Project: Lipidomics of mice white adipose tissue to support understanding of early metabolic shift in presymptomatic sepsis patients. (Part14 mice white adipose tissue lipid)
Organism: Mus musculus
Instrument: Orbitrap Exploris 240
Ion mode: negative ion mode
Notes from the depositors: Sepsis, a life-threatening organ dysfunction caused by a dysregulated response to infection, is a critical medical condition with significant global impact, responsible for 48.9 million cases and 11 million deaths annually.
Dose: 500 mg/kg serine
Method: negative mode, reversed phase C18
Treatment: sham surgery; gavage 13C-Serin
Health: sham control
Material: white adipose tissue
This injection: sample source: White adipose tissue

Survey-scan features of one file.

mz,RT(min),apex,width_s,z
373.045,2.20,3.6e5,7,1
429.195,2.20,3.6e5,5,1
683.504,2.20,3.0e5,4,1
429.266,2.20,2.9e5,7,1
365.246,2.20,2.8e5,3,-
372.901,2.20,2.7e5,19,-
495.221,2.20,2.4e5,7,1
309.174,2.20,2.4e5,5,-
1358.056,2.20,2.1e5,3,1
530.325,2.21,1.3e6,4,1
440.889,2.21,2.9e5,22,-
803.396,2.22,3.4e5,6,1
301.217,2.23,2.9e5,4,1
801.400,2.23,2.7e5,5,1
458.128,2.24,7.1e5,3,1
465.207,2.24,5.6e5,3,1
466.160,2.24,3.9e5,8,-
452.139,2.24,3.6e5,4,-
225.897,2.24,2.7e5,8,-
431.032,2.24,2.4e5,8,1
859.345,2.24,2.1e5,3,1
477.141,2.24,2.0e5,5,-
494.105,2.25,7.1e5,5,1
584.078,2.25,6.3e5,3,1
474.103,2.25,4.6e5,4,1
300.026,2.25,4.6e5,3,-
494.160,2.25,2.8e5,4,1
484.132,2.25,2.7e5,3,-
301.023,2.25,2.5e5,4,-
666.005,2.26,6.7e5,4,1
464.074,2.26,5.4e5,4,1
717.105,2.26,4.1e5,4,1
655.976,2.27,7.4e5,4,1
637.048,2.27,5.7e5,4,1
493.242,2.27,2.6e5,7,-
239.949,2.27,2.1e5,8,-
785.092,2.29,7.8e5,3,1
734.095,2.29,4.9e5,3,1
707.076,2.29,4.8e5,4,1
670.029,2.29,3.7e5,7,1
424.124,2.29,3.0e5,3,-
680.057,2.29,2.6e5,7,1
645.947,2.29,2.2e5,3,1
816.021,2.30,5.0e5,4,1
537.114,2.30,3.3e5,4,1
221.025,2.30,3.2e5,17,-
215.868,2.30,3.0e5,8,-
573.090,2.30,2.2e5,4,1
229.874,2.30,2.2e5,5,-
651.105,2.31,1.1e6,5,1
672.005,2.31,9.3e5,3,1
653.079,2.31,7.9e5,3,1
682.035,2.31,7.0e5,4,1
805.993,2.31,6.3e5,4,1
219.845,2.31,5.8e5,6,-
787.067,2.31,3.6e5,4,1
683.059,2.31,2.1e5,3,-
299.002,2.31,2.1e5,5,-
701.982,2.31,1.9e5,3,1
221.842,2.32,3.9e5,5,-
217.865,2.32,2.4e5,7,-
341.049,2.32,2.2e5,5,-
663.974,2.32,2.2e5,3,-
660.000,2.32,2.0e5,4,-
207.837,2.33,3.4e5,6,-
661.979,2.33,2.0e5,3,-
609.988,2.35,4.7e5,3,-
549.090,2.36,1.1e6,5,-
583.986,2.36,9.3e5,3,1
608.987,2.36,6.8e5,3,-
623.954,2.36,6.8e5,3,-
551.087,2.36,6.5e5,3,-
627.066,2.36,6.4e5,5,-
533.118,2.36,5.6e5,5,1
656.020,2.36,5.4e5,5,-
610.984,2.36,4.7e5,3,-
621.956,2.36,4.3e5,3,-
647.989,2.36,3.6e5,5,-
544.039,2.36,3.4e5,3,-
594.014,2.37,1.2e6,5,-
417.071,2.37,1.0e6,6,1
1012.126,2.37,7.1e5,3,1
645.991,2.37,7.1e5,5,-
201.071,2.37,5.0e5,5,-
610.062,2.37,4.7e5,5,-
591.137,2.37,4.4e5,5,-
464.315,2.37,3.2e5,5,-
645.072,2.37,3.2e5,3,-
227.497,2.37,2.9e5,3,-
232.764,2.37,2.5e5,28,-
524.111,2.38,1.5e6,5,-
501.087,2.38,1.3e6,5,1
525.111,2.38,8.8e5,4,1
550.091,2.38,6.4e5,4,-
203.074,2.38,5.5e5,7,-
551.011,2.38,5.3e5,4,-
604.043,2.38,5.1e5,3,-
648.990,2.38,2.8e5,5,-
811.319,2.39,7.6e5,3,1
551.147,2.39,5.4e5,5,-
371.065,2.39,5.2e5,6,-
227.493,2.39,3.8e5,5,-
440.074,2.42,1.5e6,5,-
450.103,2.42,5.8e5,4,-
442.071,2.43,1.3e6,5,1
408.160,2.43,4.0e5,4,-
421.226,2.43,3.1e5,3,-
522.083,2.43,3.1e5,3,-
491.190,2.43,2.2e5,3,-
785.092,2.44,1.1e6,5,1
652.044,2.44,9.6e5,4,1
707.076,2.44,6.8e5,3,1
787.068,2.44,4.4e5,3,-
734.097,2.44,4.0e5,3,1
299.026,2.44,3.1e5,4,-
683.056,2.44,2.4e5,4,-
221.889,2.44,1.9e5,13,-
480.150,2.44,1.9e5,4,-
642.015,2.45,1.4e6,4,1
445.085,2.45,1.3e6,4,1
373.045,2.45,8.7e5,4,1
805.993,2.45,5.4e5,3,1
816.021,2.45,3.2e5,4,-
595.096,2.45,3.2e5,4,-
571.111,2.45,2.9e5,3,-
809.991,2.45,2.5e5,3,-
651.103,2.46,8.8e5,5,1
670.028,2.46,8.0e5,5,1
680.057,2.46,7.7e5,5,1
631.986,2.46,7.1e5,4,1
659.999,2.46,3.5e5,4,1
797.962,2.46,2.3e5,3,-
256.955,2.48,6.6e5,29,-
445.219,2.48,5.6e5,5,1
454.115,2.48,3.0e5,5,1
444.086,2.48,2.0e5,5,-
229.874,2.49,2.4e5,27,-
547.092,2.53,2.8e5,5,1
566.017,2.53,2.5e5,4,1
419.180,2.56,5.1e5,4,1
729.995,2.57,1.8e5,5,1
207.837,2.58,4.7e5,22,-
205.840,2.58,4.2e5,28,-
217.866,2.58,3.1e5,30,-
600.328,2.59,2.2e5,5,1
662.298,2.59,2.0e5,5,1
229.920,2.60,2.2e5,29,-
607.060,2.61,7.8e5,4,1
625.984,2.61,5.7e5,5,1
615.955,2.61,3.6e5,4,1
221.025,2.61,3.2e5,31,-
636.012,2.61,2.3e5,5,1
544.341,2.64,2.7e5,5,1
438.139,2.64,2.6e5,4,1
468.150,2.66,2.7e5,4,1
504.129,2.66,2.1e5,5,1
341.049,2.69,2.6e5,27,-
671.099,2.70,6.7e5,6,1
785.093,2.70,2.9e5,5,1
530.144,2.70,2.2e5,3,1
805.993,2.70,2.0e5,5,1
225.897,2.76,2.3e5,30,-
474.116,2.77,1.5e6,5,1
635.543,2.77,5.1e5,3,1
478.110,2.77,4.9e5,5,1
429.244,2.77,4.0e5,5,1
448.168,2.77,3.9e5,5,1
442.132,2.77,3.0e5,5,1
436.144,2.77,2.0e5,5,1
299.002,2.80,2.3e5,28,-
670.028,2.81,5.5e5,5,1
651.103,2.81,5.1e5,5,1
680.057,2.83,5.3e5,5,1
419.180,2.83,4.9e5,5,1
221.842,2.84,5.2e5,28,-
445.085,2.84,2.4e5,5,1
261.892,2.84,1.9e5,26,-
219.845,2.85,7.9e5,28,-
210.950,2.86,6.7e5,30,-
440.155,2.86,3.5e5,4,1
493.242,2.86,3.2e5,28,-
476.132,2.86,3.1e5,4,1
554.142,2.87,6.1e5,5,1
215.868,2.87,4.5e5,28,-
564.171,2.88,3.3e5,5,1
771.992,2.91,1.1e6,7,1
793.110,2.91,3.8e5,8,-
743.052,2.91,3.6e5,8,-
741.014,2.91,3.1e5,9,-
749.043,2.92,7.9e5,8,-
795.031,2.92,5.9e5,8,-
699.049,2.92,4.1e5,5,1
812.035,2.92,3.9e5,7,1
758.026,2.92,3.3e5,7,-
752.080,2.92,3.2e5,9,1
761.029,2.92,2.4e5,6,-
570.846,2.92,2.3e5,10,-
1306.208,2.92,2.0e5,7,-
769.995,2.94,7.9e5,7,-
804.058,2.94,6.3e5,7,1
759.022,2.94,4.5e5,8,-
699.124,2.94,3.8e5,7,1
767.153,2.94,3.7e5,7,-
769.128,2.94,3.4e5,7,1
502.859,2.94,2.6e5,8,-
434.872,2.94,2.3e5,5,-
1333.205,2.94,2.1e5,5,-
638.834,2.94,1.9e5,6,-
298.047,2.95,1.3e6,4,-
241.056,2.95,1.2e6,5,-
203.087,2.95,1.0e6,6,-
299.044,2.95,9.2e5,5,-
635.150,2.95,7.4e5,5,1
225.025,2.95,6.5e5,4,-
203.074,2.95,4.1e5,5,-
680.158,2.95,3.8e5,5,-
672.148,2.95,3.8e5,5,1
1270.230,2.95,3.2e5,5,1
741.134,2.95,3.1e5,8,1
767.053,2.95,2.9e5,8,-
201.071,2.95,2.8e5,4,-
689.137,2.95,2.8e5,5,1
359.083,2.95,2.5e5,5,-
227.494,2.95,2.3e5,6,-
315.057,2.95,2.2e5,5,-
234.761,2.95,2.0e5,8,-
634.153,2.95,1.9e5,6,-
224.027,2.96,8.3e5,4,-
709.078,2.96,4.4e5,5,1
317.072,2.96,4.3e5,4,-
822.064,2.96,3.5e5,7,1
739.081,2.96,3.2e5,4,1
433.102,2.96,3.1e5,5,-
1307.206,2.96,2.3e5,7,-
701.047,2.97,3.2e5,5,-
738.082,2.97,2.8e5,6,-
775.104,2.98,5.2e5,7,1
757.025,2.98,4.6e5,8,-
732.023,2.98,4.5e5,8,1
774.990,2.98,3.1e5,7,1
760.024,2.98,2.9e5,7,-
731.117,2.98,2.0e5,7,-
794.030,2.99,9.7e5,7,-
740.012,2.99,7.4e5,8,-
796.028,2.99,5.9e5,9,1
770.996,2.99,4.6e5,7,-
697.127,2.99,3.4e5,8,1
794.108,2.99,2.3e5,8,1
788.054,2.99,1.9e5,3,-
742.051,3.00,5.5e5,8,-
750.042,3.00,3.9e5,8,-
729.995,3.01,2.6e5,3,-
991.418,3.02,2.0e5,3,-
518.143,3.03,1.1e6,3,1
745.117,3.03,4.8e5,8,1
954.281,3.03,3.7e5,3,-
522.136,3.03,3.0e5,3,-
956.280,3.03,2.9e5,3,1
964.309,3.03,2.7e5,3,1
631.077,3.03,2.0e5,5,1
473.270,3.04,1.1e6,4,1
486.159,3.04,5.1e5,4,1
445.275,3.04,4.6e5,5,1
505.051,3.04,4.3e5,5,1
480.170,3.04,3.2e5,3,1
570.210,3.04,2.8e5,5,1
505.172,3.04,2.5e5,3,1
502.223,3.05,1.5e6,5,1
723.595,3.05,3.6e5,3,1
393.278,3.05,2.9e5,3,1
467.190,3.05,2.7e5,6,1
490.199,3.05,2.0e5,4,1
426.103,3.07,1.0e6,4,1
355.158,3.07,5.0e5,5,1
594.395,3.07,4.1e5,4,1
374.132,3.07,3.6e5,5,1
255.233,3.07,3.4e5,5,-
440.155,3.07,3.3e5,5,1
476.085,3.07,3.3e5,5,1
436.132,3.07,2.9e5,4,1
229.921,3.07,2.5e5,7,-
221.889,3.07,2.5e5,6,-
420.068,3.08,5.3e5,5,1
417.207,3.08,3.3e5,5,1
215.868,3.08,3.1e5,7,-
446.161,3.08,2.5e5,4,1
219.892,3.08,2.4e5,6,-
225.897,3.08,2.3e5,7,-
431.032,3.08,2.2e5,5,1
231.918,3.08,2.0e5,6,-
720.482,3.10,3.6e5,5,1
384.161,3.10,3.5e5,7,1
471.313,3.11,3.1e5,3,1
205.840,3.11,2.4e5,6,-
744.047,3.12,6.8e5,3,1
219.845,3.12,5.4e5,8,-
210.950,3.12,4.9e5,3,-
727.121,3.12,4.0e5,3,1
256.955,3.12,3.7e5,4,-
221.842,3.12,3.6e5,8,-
734.019,3.12,3.6e5,3,-
207.837,3.12,2.9e5,8,-
217.866,3.12,2.4e5,7,-
239.949,3.12,2.2e5,7,-
452.155,3.12,2.1e5,3,-
544.139,3.12,1.9e5,2,1
493.242,3.13,3.1e5,5,1
745.117,3.14,1.1e6,3,1
522.136,3.14,7.6e5,2,1
655.068,3.14,6.4e5,4,1
486.159,3.14,5.4e5,3,-
480.170,3.14,3.7e5,3,-
505.172,3.14,2.5e5,3,-
570.211,3.15,5.4e5,7,-
717.105,3.15,4.6e5,5,1
457.297,3.15,2.8e5,8,1
445.275,3.15,2.6e5,8,1
541.257,3.15,1.9e5,7,1
633.488,3.16,3.8e5,3,1
772.453,3.16,3.3e5,3,1
669.465,3.16,2.2e5,3,1
339.200,3.18,1.4e6,5,1
304.914,3.18,1.3e6,29,-
502.223,3.18,1.3e6,5,1
808.572,3.18,1.1e6,5,1
791.582,3.18,1.0e6,3,1
297.153,3.18,1.0e6,5,1
281.249,3.18,9.1e5,3,1
265.148,3.18,7.3e5,4,1
277.184,3.18,6.8e5,5,1
291.200,3.18,5.5e5,5,1
632.181,3.18,5.3e5,6,1
457.226,3.18,5.1e5,4,1
403.306,3.18,4.9e5,4,1
731.065,3.18,4.8e5,4,1
293.179,3.18,4.5e5,5,1
309.174,3.18,4.3e5,4,1
700.168,3.18,3.6e5,6,1
305.216,3.18,3.6e5,5,-
843.488,3.18,3.2e5,3,1
381.174,3.18,2.9e5,5,1
1081.905,3.18,2.9e5,3,1
1470.181,3.18,2.9e5,3,1
739.566,3.18,2.8e5,4,1
753.471,3.18,2.8e5,3,1
841.488,3.18,2.8e5,3,1
840.488,3.18,2.8e5,3,-
790.586,3.18,2.7e5,3,-
781.556,3.18,2.3e5,3,1
353.200,3.18,2.3e5,5,-
242.943,3.19,5.5e5,24,-
248.900,3.19,2.7e5,6,-
807.576,3.19,2.6e5,4,-
523.252,3.19,2.4e5,6,1
337.205,3.19,2.0e5,4,-
560.368,3.19,1.9e5,9,1
288.936,3.20,4.0e5,26,-
299.026,3.21,3.7e5,7,1
597.079,3.21,3.7e5,6,-
859.458,3.21,3.1e5,5,-
857.461,3.21,1.9e5,5,-
492.194,3.22,1.2e6,8,1
444.087,3.22,2.7e5,8,-
522.135,3.23,9.8e5,5,1
486.159,3.23,5.9e5,3,-
445.298,3.23,4.8e5,3,-
480.170,3.23,3.3e5,3,1
442.090,3.23,3.2e5,4,-
471.313,3.23,3.1e5,3,-
505.172,3.23,2.5e5,5,-
516.147,3.23,2.2e5,3,-
542.142,3.24,2.6e5,3,-
755.077,3.24,2.4e5,3,-
543.145,3.24,2.1e5,7,-
744.047,3.25,3.8e5,3,-
544.139,3.25,3.1e5,3,-
746.045,3.25,2.3e5,2,-
593.122,3.26,1.2e6,3,1
574.109,3.26,1.1e6,3,-
598.130,3.26,4.5e5,4,-
227.496,3.26,2.0e5,5,-
463.095,3.27,1.5e6,3,1
221.842,3.27,7.9e5,13,-
492.091,3.27,7.8e5,3,-
215.869,3.27,7.3e5,14,-
203.074,3.27,5.7e5,5,-
205.840,3.27,5.2e5,13,-
229.874,3.27,4.9e5,9,-
239.903,3.27,3.5e5,6,-
201.071,3.27,3.5e5,3,-
512.166,3.27,3.3e5,9,-
457.133,3.27,3.1e5,5,-
231.932,3.27,2.8e5,5,-
504.135,3.27,2.5e5,13,-
310.931,3.27,2.5e5,14,-
378.918,3.27,2.1e5,12,-
491.090,3.28,1.1e6,4,-
235.926,3.28,7.0e5,15,-
221.025,3.28,5.5e5,15,-
225.897,3.28,4.9e5,10,-
